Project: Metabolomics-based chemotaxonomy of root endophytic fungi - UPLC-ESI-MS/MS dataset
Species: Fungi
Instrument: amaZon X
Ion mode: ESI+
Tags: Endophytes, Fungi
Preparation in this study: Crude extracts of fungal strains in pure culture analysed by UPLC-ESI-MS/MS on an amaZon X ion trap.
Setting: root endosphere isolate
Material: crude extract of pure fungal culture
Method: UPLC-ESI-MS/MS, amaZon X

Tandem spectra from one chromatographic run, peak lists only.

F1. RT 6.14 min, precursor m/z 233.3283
peak | peak_mz | INTENSITY
---: | ---: | ---:
1 | 175.0936 | 100
2 | 173.1051 | 47
3 | 215.1178 | 26
4 | 157.1236 | 7
5 | 187.0833 | 6
6 | 189.1024 | 5
7 | 191.0759 | 2
8 | 159.0887 | 2
9 | 142.1180 | 2
10 | 145.1869 | 2

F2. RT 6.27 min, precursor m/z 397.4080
peak | peak_mz | INTENSITY
---: | ---: | ---:
1 | 235.1365 | 100
2 | 217.1600 | 90
3 | 218.1434 | 15
4 | 379.1675 | 14
5 | 236.0772 | 12
6 | 361.1563 | 7
7 | 189.1504 | 5
8 | 343.1526 | 3
9 | 175.1600 | 3
10 | 380.1686 | 3
11 | 345.1965 | 2
12 | 161.1361 | 2
13 | 363.1564 | 2
14 | 325.1845 | 1

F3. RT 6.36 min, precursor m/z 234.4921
peak | peak_mz | INTENSITY
---: | ---: | ---:
1 | 215.0965 | 100
2 | 175.0856 | 65
3 | 173.1181 | 42
4 | 187.1396 | 31
5 | 145.0963 | 21
6 | 159.0898 | 10
7 | 176.1446 | 9
8 | 216.1049 | 9
9 | 188.2180 | 7
10 | 191.0407 | 7
11 | 123.0678 | 7
12 | 177.0589 | 6
13 | 197.0749 | 6
14 | 111.0697 | 5

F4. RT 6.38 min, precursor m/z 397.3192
peak | peak_mz | INTENSITY
---: | ---: | ---:
1 | 235.0903 | 100
2 | 217.1566 | 98
3 | 379.1405 | 44
4 | 343.1336 | 26
5 | 378.1049 | 20
6 | 361.1741 | 13
7 | 380.1991 | 11
8 | 189.1938 | 10
9 | 325.1345 | 9
10 | 324.0903 | 7
11 | 177.0855 | 6
12 | 178.9628 | 6
13 | 377.6551 | 6
14 | 137.0306 | 6

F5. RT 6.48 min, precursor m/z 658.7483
peak | peak_mz | INTENSITY
---: | ---: | ---:
1 | 640.3257 | 100
2 | 544.2579 | 59
3 | 641.3261 | 40
4 | 431.1950 | 29
5 | 516.2419 | 26
6 | 369.2510 | 25
7 | 499.2707 | 24
8 | 642.3342 | 24
9 | 262.1231 | 23
10 | 545.1909 | 14
11 | 559.2602 | 12
12 | 284.1472 | 11
13 | 446.2351 | 11
14 | 445.2563 | 11

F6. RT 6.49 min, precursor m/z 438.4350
peak | peak_mz | INTENSITY
---: | ---: | ---:
1 | 420.2444 | 100
2 | 421.2377 | 37
3 | 248.1389 | 32
4 | 230.1775 | 22
5 | 231.1411 | 10
6 | 212.1139 | 8
7 | 249.1480 | 6
8 | 419.2928 | 4
9 | 422.1669 | 4
10 | 232.1299 | 2
11 | 216.1314 | 1
12 | 250.2048 | 1
13 | 213.1946 | 1
14 | 197.2044 | 1

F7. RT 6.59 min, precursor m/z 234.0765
peak | peak_mz | INTENSITY
---: | ---: | ---:
1 | 215.1186 | 100
2 | 217.1094 | 63
3 | 175.1027 | 32
4 | 189.1505 | 31
5 | 161.1371 | 29
6 | 159.0979 | 20
7 | 145.0728 | 16
8 | 187.1834 | 14
9 | 172.9863 | 11
10 | 147.0642 | 10
11 | 163.0609 | 8
12 | 137.1781 | 8
13 | 125.0842 | 7
14 | 200.0339 | 7

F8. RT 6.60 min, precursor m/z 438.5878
peak | peak_mz | INTENSITY
---: | ---: | ---:
1 | 248.1461 | 100
2 | 230.1294 | 23
3 | 249.1299 | 19
4 | 420.2197 | 18
5 | 212.1473 | 12
6 | 231.1650 | 7
7 | 421.2743 | 6
8 | 191.1042 | 3
9 | 213.1918 | 3
10 | 405.1291 | 3
11 | 401.1754 | 2
12 | 232.1557 | 2
13 | 145.1262 | 2
14 | 419.1490 | 2

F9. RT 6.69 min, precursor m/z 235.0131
peak | peak_mz | INTENSITY
---: | ---: | ---:
1 | 217.1455 | 100
2 | 175.0995 | 51
3 | 215.1271 | 44
4 | 189.1661 | 44
5 | 161.1142 | 35
6 | 199.1250 | 31
7 | 147.0912 | 19
8 | 123.1001 | 17
9 | 173.1134 | 16
10 | 159.1003 | 13
11 | 157.0950 | 13
12 | 187.1190 | 13
13 | 137.1047 | 13
14 | 119.1385 | 10

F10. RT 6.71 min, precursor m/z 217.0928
peak | peak_mz | INTENSITY
---: | ---: | ---:
1 | 175.1412 | 100
2 | 171.1156 | 38
3 | 199.0753 | 37
4 | 157.1751 | 29
5 | 105.0531 | 23
6 | 159.0356 | 22
7 | 161.0651 | 18
8 | 147.0812 | 14
9 | 173.1099 | 12
10 | 135.0895 | 10
11 | 144.9951 | 7
12 | 189.1458 | 6
13 | 198.0218 | 5
14 | 143.1152 | 5

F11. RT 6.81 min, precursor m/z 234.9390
peak | peak_mz | INTENSITY
---: | ---: | ---:
1 | 217.1474 | 100
2 | 175.1244 | 89
3 | 215.1299 | 73
4 | 189.1545 | 50
5 | 173.1134 | 37
6 | 161.0836 | 33
7 | 199.1559 | 31
8 | 123.1602 | 23
9 | 147.1056 | 15
10 | 187.0918 | 14
11 | 163.1588 | 11
12 | 159.0871 | 10
13 | 135.0850 | 10
14 | 157.0952 | 10

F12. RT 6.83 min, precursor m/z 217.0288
peak | peak_mz | INTENSITY
---: | ---: | ---:
1 | 187.1158 | 100
2 | 173.1115 | 92
3 | 199.1337 | 64
4 | 175.1632 | 60
5 | 197.0848 | 50
6 | 119.1392 | 38
7 | 159.1387 | 37
8 | 161.0312 | 33
9 | 189.1754 | 31
10 | 157.1502 | 18
11 | 171.1884 | 12
12 | 198.0220 | 10
13 | 121.0212 | 10
14 | 147.0820 | 10

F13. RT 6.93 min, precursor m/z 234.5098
peak | peak_mz | INTENSITY
---: | ---: | ---:
1 | 215.1372 | 100
2 | 175.1310 | 77
3 | 205.0887 | 40
4 | 123.1120 | 39
5 | 173.0840 | 35
6 | 187.0982 | 34
7 | 159.1532 | 27
8 | 111.1468 | 19
9 | 145.0880 | 17
10 | 121.0753 | 12
11 | 191.1537 | 12
12 | 137.1052 | 11
13 | 197.0982 | 9
14 | 157.1498 | 8

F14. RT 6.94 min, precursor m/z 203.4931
peak | peak_mz | INTENSITY
---: | ---: | ---:
1 | 147.1371 | 100
2 | 175.1581 | 40
3 | 107.1436 | 36
4 | 109.1354 | 33
5 | 161.1169 | 29
6 | 133.0987 | 28
7 | 119.1245 | 18
8 | 105.1408 | 15
9 | 121.1152 | 12
10 | 123.1513 | 7
11 | 148.1375 | 5
12 | 174.8374 | 4
13 | 159.1693 | 3
14 | 120.1109 | 3

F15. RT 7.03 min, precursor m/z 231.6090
peak | peak_mz | INTENSITY
---: | ---: | ---:
1 | 135.1051 | 100
2 | 213.0751 | 97
3 | 161.1017 | 52
4 | 203.0807 | 49
5 | 147.1072 | 48
6 | 189.1105 | 35
7 | 185.1365 | 32
8 | 175.1697 | 29
9 | 163.0488 | 18
10 | 195.0600 | 17
11 | 157.0456 | 17
12 | 198.0727 | 16
13 | 145.0307 | 14
14 | 171.0530 | 13

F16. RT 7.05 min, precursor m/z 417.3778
peak | peak_mz | INTENSITY
---: | ---: | ---:
1 | 231.0851 | 100
2 | 347.1137 | 52
3 | 159.0948 | 44
4 | 229.0903 | 37
5 | 187.0794 | 33
6 | 399.1927 | 26
7 | 201.0872 | 18
8 | 161.0619 | 16
9 | 307.0997 | 15
10 | 213.0747 | 14
11 | 189.0768 | 13
12 | 400.1616 | 12
13 | 230.1028 | 11
14 | 227.0715 | 10

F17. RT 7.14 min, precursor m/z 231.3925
peak | peak_mz | INTENSITY
---: | ---: | ---:
1 | 135.1143 | 100
2 | 213.1603 | 93
3 | 203.1022 | 65
4 | 185.1141 | 56
5 | 161.0928 | 56
6 | 189.1066 | 51
7 | 163.0961 | 51
8 | 145.1274 | 35
9 | 121.0786 | 31
10 | 147.1133 | 28
11 | 175.1296 | 26
12 | 171.0542 | 23
13 | 198.0453 | 22
14 | 123.0846 | 19

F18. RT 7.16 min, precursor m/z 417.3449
peak | peak_mz | INTENSITY
---: | ---: | ---:
1 | 227.1039 | 100
2 | 399.2077 | 80
3 | 398.2988 | 44
4 | 231.1272 | 34
5 | 397.3321 | 30
6 | 347.1176 | 26
7 | 400.1654 | 25
8 | 229.0785 | 23
9 | 212.0544 | 22
10 | 389.1693 | 21
11 | 187.1129 | 21
12 | 383.2975 | 20
13 | 199.1187 | 18
14 | 228.0820 | 18

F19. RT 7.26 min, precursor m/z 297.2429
peak | peak_mz | INTENSITY
---: | ---: | ---:
1 | 238.0531 | 100
2 | 237.0600 | 64
3 | 239.0395 | 20
4 | 279.1306 | 5
5 | 147.0842 | 2
6 | 240.1152 | 2
7 | 173.1131 | 2
8 | 261.1790 | 1
9 | 263.0816 | 1
10 | 121.0451 | 1
11 | 175.0835 | 1

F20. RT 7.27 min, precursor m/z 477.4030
peak | peak_mz | INTENSITY
---: | ---: | ---:
1 | 363.1692 | 100
2 | 459.1586 | 83
3 | 461.1920 | 36
4 | 364.1972 | 25
5 | 460.2319 | 24
6 | 458.2629 | 23
7 | 231.1726 | 19
8 | 441.1236 | 19
9 | 441.3273 | 16
10 | 283.1321 | 14
11 | 442.2149 | 12
12 | 230.0919 | 12
13 | 403.2130 | 11
14 | 247.0871 | 10

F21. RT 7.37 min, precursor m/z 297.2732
peak | peak_mz | INTENSITY
---: | ---: | ---:
1 | 238.0521 | 100
2 | 237.0515 | 63
3 | 239.0947 | 22
4 | 249.1255 | 6
5 | 215.1938 | 4
6 | 277.1916 | 3
7 | 279.0417 | 3
8 | 159.0531 | 2
9 | 225.1421 | 2
10 | 183.1776 | 2
11 | 253.1368 | 1
12 | 182.1500 | 1
13 | 242.9988 | 1
14 | 179.0217 | 1

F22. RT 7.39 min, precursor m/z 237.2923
peak | peak_mz | INTENSITY
---: | ---: | ---:
1 | 219.1216 | 100
2 | 217.1456 | 83
3 | 135.1520 | 67
4 | 175.1078 | 28
5 | 191.1621 | 23
6 | 161.1094 | 23
7 | 179.1069 | 23
8 | 201.1546 | 23
9 | 189.1702 | 19
10 | 147.1019 | 17
11 | 199.1315 | 15
12 | 159.1316 | 13
13 | 177.1923 | 13
14 | 218.1181 | 10

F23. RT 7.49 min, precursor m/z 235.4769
peak | peak_mz | INTENSITY
---: | ---: | ---:
1 | 217.1399 | 100
2 | 189.1507 | 61
3 | 175.1153 | 50
4 | 147.1269 | 31
5 | 161.0919 | 29
6 | 207.1548 | 17
7 | 123.1288 | 14
8 | 163.1206 | 14
9 | 199.1210 | 13
10 | 119.1177 | 13
11 | 137.1344 | 12
12 | 133.1239 | 9
13 | 165.1154 | 6
14 | 149.1384 | 6

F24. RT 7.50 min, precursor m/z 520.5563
peak | peak_mz | INTENSITY
---: | ---: | ---:
1 | 502.2410 | 100
2 | 504.1383 | 73
3 | 484.2562 | 37
4 | 503.2191 | 34
5 | 485.1624 | 20
6 | 170.0688 | 16
7 | 438.2202 | 16
8 | 501.1645 | 13
9 | 460.2223 | 12
10 | 486.2100 | 12
11 | 401.0747 | 11
12 | 480.1979 | 11
13 | 442.2246 | 10
14 | 384.1403 | 10

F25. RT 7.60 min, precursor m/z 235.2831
peak | peak_mz | INTENSITY
---: | ---: | ---:
1 | 217.1096 | 100
2 | 175.1361 | 71
3 | 189.1487 | 70
4 | 161.1146 | 26
5 | 147.1292 | 25
6 | 207.1350 | 24
7 | 163.1487 | 19
8 | 199.1318 | 18
9 | 133.1412 | 16
10 | 123.1104 | 15
11 | 173.0821 | 15
12 | 119.1371 | 13
13 | 137.1395 | 12
14 | 135.1095 | 12

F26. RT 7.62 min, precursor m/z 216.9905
peak | peak_mz | INTENSITY
---: | ---: | ---:
1 | 189.1829 | 100
2 | 173.1269 | 82
3 | 175.1843 | 81
4 | 161.0422 | 65
5 | 199.2028 | 60
6 | 187.0454 | 42
7 | 147.1226 | 39
8 | 159.0705 | 37
9 | 131.0923 | 36
10 | 119.0535 | 29
11 | 157.1240 | 25
12 | 123.1383 | 24
13 | 197.1391 | 23
14 | 201.1157 | 22

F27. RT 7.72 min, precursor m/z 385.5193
peak | peak_mz | INTENSITY
---: | ---: | ---:
1 | 367.2076 | 100
2 | 301.1376 | 70
3 | 164.0042 | 57
4 | 366.1540 | 56
5 | 369.2028 | 40
6 | 368.2154 | 33
7 | 173.0872 | 17
8 | 365.0036 | 17
9 | 287.2058 | 16
10 | 326.1386 | 16
11 | 311.2762 | 14
12 | 339.1159 | 14
13 | 214.0859 | 12
14 | 349.1358 | 12

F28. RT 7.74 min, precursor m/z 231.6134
peak | peak_mz | INTENSITY
---: | ---: | ---:
1 | 213.1073 | 100
2 | 135.0951 | 96
3 | 203.1259 | 49
4 | 189.0674 | 43
5 | 185.0988 | 38
6 | 161.0777 | 34
7 | 175.1034 | 23
8 | 171.1052 | 23
9 | 173.1009 | 20
10 | 198.0632 | 19
11 | 145.1047 | 16
12 | 117.0706 | 16
13 | 123.1586 | 16
14 | 121.1090 | 13

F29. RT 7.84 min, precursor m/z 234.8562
peak | peak_mz | INTENSITY
---: | ---: | ---:
1 | 175.1131 | 100
2 | 161.0974 | 100
3 | 215.1025 | 55
4 | 173.0921 | 51
5 | 135.0777 | 47
6 | 217.0806 | 32
7 | 189.1324 | 29
8 | 187.1522 | 25
9 | 159.1191 | 14
10 | 191.0864 | 11
11 | 216.1482 | 11
12 | 162.1338 | 10
13 | 147.1280 | 10
14 | 145.1456 | 10

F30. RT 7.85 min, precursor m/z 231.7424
peak | peak_mz | INTENSITY
---: | ---: | ---:
1 | 213.1188 | 100
2 | 135.0763 | 100
3 | 203.1085 | 54
4 | 163.0144 | 50
5 | 189.0951 | 49
6 | 185.1540 | 45
7 | 161.0752 | 42
8 | 121.1289 | 31
9 | 143.0420 | 21
10 | 147.0516 | 20
11 | 175.1497 | 20
12 | 173.0924 | 19
13 | 123.0943 | 18
14 | 145.1480 | 18

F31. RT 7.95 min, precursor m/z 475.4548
peak | peak_mz | INTENSITY
---: | ---: | ---:
1 | 457.2076 | 100
2 | 439.2191 | 34
3 | 456.2173 | 34
4 | 458.2395 | 34
5 | 360.1745 | 28
6 | 416.1588 | 26
7 | 429.1986 | 25
8 | 447.2225 | 24
9 | 378.1386 | 23
10 | 440.2722 | 21
11 | 401.1234 | 21
12 | 421.2032 | 19
13 | 459.1696 | 19
14 | 398.0964 | 18

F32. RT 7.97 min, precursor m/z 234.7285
peak | peak_mz | INTENSITY
---: | ---: | ---:
1 | 175.1031 | 100
2 | 215.1272 | 73
3 | 173.1104 | 51
4 | 161.0746 | 16
5 | 187.1586 | 15
6 | 217.1772 | 12
7 | 135.1112 | 11
8 | 174.1246 | 11
9 | 189.1613 | 11
10 | 145.1047 | 7
11 | 191.0785 | 7
12 | 216.1143 | 7
13 | 119.1237 | 6
14 | 165.1261 | 5

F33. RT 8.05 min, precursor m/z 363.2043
peak | peak_mz | INTENSITY
---: | ---: | ---:
1 | 345.1858 | 100
2 | 327.2045 | 96
3 | 309.1784 | 41
4 | 291.1994 | 22
5 | 343.1604 | 18
6 | 203.2217 | 18
7 | 223.1273 | 17
8 | 137.0811 | 13
9 | 241.1791 | 12
10 | 177.1046 | 11
11 | 325.1234 | 11
12 | 344.1211 | 11
13 | 281.2432 | 11
14 | 191.1655 | 10

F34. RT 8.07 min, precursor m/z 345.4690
peak | peak_mz | INTENSITY
---: | ---: | ---:
1 | 327.1943 | 100
2 | 309.1873 | 38
3 | 328.1433 | 14
4 | 137.1013 | 12
5 | 281.1990 | 9
6 | 195.1259 | 8
7 | 241.1516 | 8
8 | 191.1391 | 8
9 | 259.1306 | 8
10 | 187.0696 | 7
11 | 203.1926 | 7
12 | 299.1630 | 6
13 | 291.1868 | 6
14 | 229.1613 | 6

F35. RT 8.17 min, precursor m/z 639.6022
peak | peak_mz | INTENSITY
---: | ---: | ---:
1 | 492.2433 | 100
2 | 379.2027 | 37
3 | 611.2957 | 33
4 | 493.2493 | 17
5 | 380.1732 | 9
6 | 308.1432 | 7
7 | 612.2896 | 6
8 | 621.2643 | 6
9 | 492.8760 | 3
10 | 622.2107 | 3
11 | 445.2872 | 3
12 | 378.7692 | 3
13 | 494.1567 | 3
14 | 464.2923 | 2

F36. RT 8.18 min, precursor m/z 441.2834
peak | peak_mz | INTENSITY
---: | ---: | ---:
1 | 423.2466 | 100
2 | 424.2102 | 27
3 | 405.2624 | 15
4 | 422.2636 | 7
5 | 421.2733 | 6
6 | 387.3328 | 6
7 | 425.2635 | 5
8 | 227.1127 | 4
9 | 406.2627 | 3
10 | 403.1714 | 3
11 | 253.1192 | 3
12 | 271.1638 | 3
13 | 235.0230 | 2
14 | 209.1142 | 2

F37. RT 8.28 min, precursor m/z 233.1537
peak | peak_mz | INTENSITY
---: | ---: | ---:
1 | 215.1316 | 100
2 | 173.1115 | 87
3 | 175.1006 | 69
4 | 163.0853 | 63
5 | 187.1387 | 63
6 | 135.1168 | 47
7 | 145.1094 | 43
8 | 161.1188 | 35
9 | 165.1131 | 31
10 | 159.1339 | 29
11 | 189.1068 | 27
12 | 191.1305 | 27
13 | 121.1528 | 24
14 | 149.1213 | 23

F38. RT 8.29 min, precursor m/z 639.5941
peak | peak_mz | INTENSITY
---: | ---: | ---:
1 | 492.2332 | 100
2 | 621.2559 | 94
3 | 379.1997 | 50
4 | 622.2076 | 40
5 | 611.2391 | 38
6 | 493.2578 | 28
7 | 585.2905 | 13
8 | 620.2445 | 12
9 | 603.2700 | 12
10 | 380.2135 | 12
11 | 612.3066 | 8
12 | 623.2430 | 6
13 | 308.1317 | 6
14 | 594.2378 | 5

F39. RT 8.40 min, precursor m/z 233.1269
peak | peak_mz | INTENSITY
---: | ---: | ---:
1 | 175.1204 | 100
2 | 173.1005 | 77
3 | 215.1523 | 54
4 | 213.1144 | 46
5 | 135.0866 | 38
6 | 189.0622 | 29
7 | 203.1371 | 26
8 | 187.1257 | 24
9 | 163.0712 | 22
10 | 145.1144 | 17
11 | 185.1135 | 15
12 | 111.1272 | 12
13 | 121.1042 | 12
14 | 161.0951 | 12

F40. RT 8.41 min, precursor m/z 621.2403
peak | peak_mz | INTENSITY
---: | ---: | ---:
1 | 602.2067 | 100
2 | 603.1891 | 83
3 | 604.2065 | 73
4 | 605.1921 | 40
5 | 593.1256 | 26
6 | 585.2065 | 24
7 | 557.2592 | 22
8 | 586.2148 | 18
9 | 562.3488 | 18
10 | 575.2122 | 17
11 | 539.2282 | 16
12 | 247.1685 | 15
13 | 567.2334 | 14
14 | 506.3102 | 14

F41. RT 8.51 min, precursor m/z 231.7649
peak | peak_mz | INTENSITY
---: | ---: | ---:
1 | 213.1225 | 100
2 | 135.1263 | 66
3 | 203.1449 | 41
4 | 185.1446 | 38
5 | 161.1367 | 34
6 | 163.0852 | 33
7 | 189.0696 | 32
8 | 173.0663 | 27
9 | 175.0164 | 27
10 | 171.1241 | 20
11 | 123.1233 | 14
12 | 147.1376 | 13
13 | 145.0818 | 11
14 | 109.1350 | 11

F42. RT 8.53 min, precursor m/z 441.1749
peak | peak_mz | INTENSITY
---: | ---: | ---:
1 | 421.2523 | 100
2 | 423.2427 | 39
3 | 422.2490 | 37
4 | 385.2166 | 25
5 | 403.2222 | 24
6 | 305.1332 | 23
7 | 405.2752 | 12
8 | 386.2466 | 9
9 | 404.1995 | 8
10 | 263.1560 | 7
11 | 287.1763 | 7
12 | 285.1932 | 6
13 | 387.2426 | 6
14 | 303.1635 | 5

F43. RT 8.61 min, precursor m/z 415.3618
peak | peak_mz | INTENSITY
---: | ---: | ---:
1 | 119.1266 | 100
2 | 133.1271 | 19
3 | 295.0734 | 17
4 | 397.1646 | 14
5 | 120.1290 | 9
6 | 247.0483 | 9
7 | 277.0440 | 7
8 | 127.0820 | 6
9 | 258.9910 | 6
10 | 398.1157 | 4
11 | 278.1689 | 3
12 | 246.7940 | 3
13 | 279.1078 | 3
14 | 280.0370 | 2

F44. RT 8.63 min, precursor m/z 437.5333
peak | peak_mz | INTENSITY
---: | ---: | ---:
1 | 303.0640 | 100
2 | 309.2043 | 66
3 | 421.2133 | 50
4 | 327.2240 | 49
5 | 419.2028 | 25
6 | 291.0782 | 24
7 | 418.1552 | 18
8 | 189.1712 | 17
9 | 304.1500 | 15
10 | 403.2810 | 14
11 | 159.1198 | 13
12 | 297.0727 | 11
13 | 177.1654 | 10
14 | 263.1546 | 10

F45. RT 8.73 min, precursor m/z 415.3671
peak | peak_mz | INTENSITY
---: | ---: | ---:
1 | 119.1072 | 100
2 | 295.0293 | 22
3 | 133.0585 | 18
4 | 397.1313 | 14
5 | 277.0370 | 11
6 | 259.0344 | 7
7 | 246.9921 | 6
8 | 279.0685 | 6
9 | 117.0628 | 5
10 | 399.1100 | 5
11 | 120.1384 | 4
12 | 381.3171 | 3
13 | 115.1123 | 3
14 | 396.1764 | 3

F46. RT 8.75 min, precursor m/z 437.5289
peak | peak_mz | INTENSITY
---: | ---: | ---:
1 | 419.2264 | 100
2 | 303.0943 | 93
3 | 421.2244 | 57
4 | 420.0767 | 41
5 | 418.2242 | 35
6 | 420.3923 | 31
7 | 391.2123 | 29
8 | 390.1517 | 25
9 | 379.2079 | 22
10 | 401.2245 | 17
11 | 277.0672 | 16
12 | 375.2647 | 16
13 | 377.2343 | 15
14 | 309.1552 | 15

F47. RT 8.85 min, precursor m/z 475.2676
peak | peak_mz | INTENSITY
---: | ---: | ---:
1 | 287.1206 | 100
2 | 288.1229 | 22
3 | 243.0907 | 15
4 | 457.2606 | 10
5 | 215.1507 | 6
6 | 459.1811 | 5
7 | 189.0954 | 5
8 | 439.2225 | 5
9 | 455.2066 | 5
10 | 233.1040 | 4
11 | 285.1171 | 4
12 | 187.0987 | 4
13 | 217.1205 | 4
14 | 161.0648 | 3

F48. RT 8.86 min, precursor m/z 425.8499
peak | peak_mz | INTENSITY
---: | ---: | ---:
1 | 407.2702 | 100
2 | 381.2451 | 30
3 | 409.2396 | 29
4 | 406.2896 | 27
5 | 408.2566 | 24
6 | 231.1318 | 22
7 | 283.0886 | 20
8 | 175.1291 | 19
9 | 337.1738 | 18
10 | 309.2535 | 12
11 | 191.2023 | 12
12 | 281.1569 | 11
13 | 395.1920 | 10
14 | 193.1556 | 9

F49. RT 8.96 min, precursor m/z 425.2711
peak | peak_mz | INTENSITY
---: | ---: | ---:
1 | 216.0948 | 100
2 | 407.2496 | 77
3 | 201.0847 | 66
4 | 405.2712 | 49
5 | 215.1236 | 29
6 | 217.0924 | 26
7 | 409.1438 | 25
8 | 231.1183 | 24
9 | 175.1992 | 24
10 | 408.2253 | 22
11 | 406.1772 | 21
12 | 387.2432 | 20
13 | 337.2050 | 18
14 | 283.1606 | 18

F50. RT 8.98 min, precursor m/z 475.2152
peak | peak_mz | INTENSITY
---: | ---: | ---:
1 | 243.0606 | 100
2 | 189.1188 | 36
3 | 455.1863 | 36
4 | 457.2045 | 28
5 | 285.1094 | 16
6 | 244.0519 | 16
7 | 215.0895 | 14
8 | 439.2903 | 13
9 | 458.2187 | 13
10 | 233.1947 | 12
11 | 456.2255 | 12
12 | 459.2011 | 11
13 | 287.1260 | 11
14 | 245.0576 | 10

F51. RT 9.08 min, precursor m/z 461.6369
peak | peak_mz | INTENSITY
---: | ---: | ---:
1 | 351.1771 | 100
2 | 443.2045 | 95
3 | 231.1216 | 56
4 | 444.2003 | 35
5 | 333.1679 | 24
6 | 415.2153 | 19
7 | 352.2014 | 19
8 | 425.2827 | 19
9 | 339.1737 | 16
10 | 283.1334 | 12
11 | 232.1527 | 9
12 | 445.2549 | 8
13 | 213.0962 | 8
14 | 229.1197 | 8

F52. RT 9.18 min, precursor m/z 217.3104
peak | peak_mz | INTENSITY
---: | ---: | ---:
1 | 123.0806 | 100
2 | 161.1182 | 69
3 | 171.1156 | 19
4 | 189.0007 | 17
5 | 199.1153 | 15
6 | 137.1008 | 14
7 | 157.0160 | 13
8 | 175.1156 | 10
9 | 157.1466 | 9
10 | 133.1683 | 7
11 | 147.0520 | 5

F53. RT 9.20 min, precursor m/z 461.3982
peak | peak_mz | INTENSITY
---: | ---: | ---:
1 | 352.1452 | 100
2 | 353.1614 | 94
3 | 354.1295 | 72
4 | 353.6508 | 59
5 | 352.6559 | 36
6 | 217.1391 | 24
7 | 362.0739 | 8
8 | 442.2326 | 7
9 | 218.1643 | 6
10 | 363.0257 | 5
11 | 443.2514 | 5
12 | 418.9166 | 4
13 | 400.1174 | 4
14 | 315.9905 | 4

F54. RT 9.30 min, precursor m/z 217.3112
peak | peak_mz | INTENSITY
---: | ---: | ---:
1 | 123.0948 | 100
2 | 189.1752 | 44
3 | 137.0267 | 22
4 | 159.0977 | 21
5 | 133.0474 | 18
6 | 175.0169 | 16
7 | 176.0212 | 9
8 | 144.9906 | 8
9 | 157.0535 | 7
10 | 108.9830 | 5
11 | 187.1153 | 5
12 | 137.1735 | 5
13 | 173.1431 | 4
14 | 171.8399 | 3

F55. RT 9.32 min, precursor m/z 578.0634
peak | peak_mz | INTENSITY
---: | ---: | ---:
1 | 362.0367 | 100
2 | 558.2329 | 82
3 | 559.2081 | 61
4 | 316.0822 | 48
5 | 560.2909 | 31
6 | 543.2975 | 27
7 | 541.2036 | 23
8 | 530.2603 | 19
9 | 561.0967 | 19
10 | 360.0675 | 16
11 | 532.0983 | 16
12 | 363.0603 | 16
13 | 533.1597 | 16
14 | 548.2899 | 15

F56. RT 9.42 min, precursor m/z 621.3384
peak | peak_mz | INTENSITY
---: | ---: | ---:
1 | 603.2141 | 100
2 | 585.2288 | 52
3 | 604.3185 | 36
4 | 309.0914 | 25
5 | 601.2660 | 24
6 | 241.0741 | 23
7 | 547.2463 | 21
8 | 279.0704 | 21
9 | 587.2919 | 20
10 | 602.3013 | 20
11 | 588.3026 | 20
12 | 586.2285 | 20
13 | 549.2631 | 19
14 | 323.1519 | 18

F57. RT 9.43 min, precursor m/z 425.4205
peak | peak_mz | INTENSITY
---: | ---: | ---:
1 | 389.2589 | 100
2 | 319.1969 | 42
3 | 293.2033 | 40
4 | 390.2448 | 36
5 | 211.1126 | 34
6 | 407.2587 | 24
7 | 265.1420 | 15
8 | 183.1585 | 12
9 | 225.1588 | 11
10 | 305.2206 | 11
11 | 301.1828 | 11
12 | 251.1690 | 10
13 | 320.2012 | 9
14 | 371.2390 | 8

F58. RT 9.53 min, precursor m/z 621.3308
peak | peak_mz | INTENSITY
---: | ---: | ---:
1 | 603.2229 | 100
2 | 602.2521 | 66
3 | 604.2591 | 34
4 | 585.2264 | 18
5 | 562.2517 | 18
6 | 601.2885 | 9
7 | 586.1599 | 9
8 | 563.2350 | 9
9 | 551.2109 | 8
10 | 574.3165 | 8
11 | 569.1801 | 8
12 | 567.2928 | 6
13 | 323.1241 | 6
14 | 588.3569 | 6

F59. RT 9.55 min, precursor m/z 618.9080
peak | peak_mz | INTENSITY
---: | ---: | ---:
1 | 601.2047 | 100
2 | 602.2009 | 31
3 | 529.1896 | 20
4 | 401.1814 | 12
5 | 530.1870 | 8
6 | 201.1028 | 6
7 | 603.1812 | 5
8 | 583.1708 | 4
9 | 402.1828 | 3
10 | 584.2585 | 3
11 | 600.3868 | 2
12 | 562.2722 | 2
13 | 599.3595 | 2
14 | 574.3020 | 2

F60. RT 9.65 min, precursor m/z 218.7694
peak | peak_mz | INTENSITY
---: | ---: | ---:
1 | 123.0804 | 100
2 | 149.1434 | 94
3 | 137.0887 | 78
4 | 175.1672 | 27
5 | 157.0332 | 21
6 | 147.1291 | 16
7 | 189.1602 | 15
8 | 199.1020 | 11
9 | 177.0168 | 9
10 | 191.0513 | 8
11 | 201.0821 | 8
12 | 192.0529 | 6
13 | 124.0223 | 5
14 | 133.1461 | 3
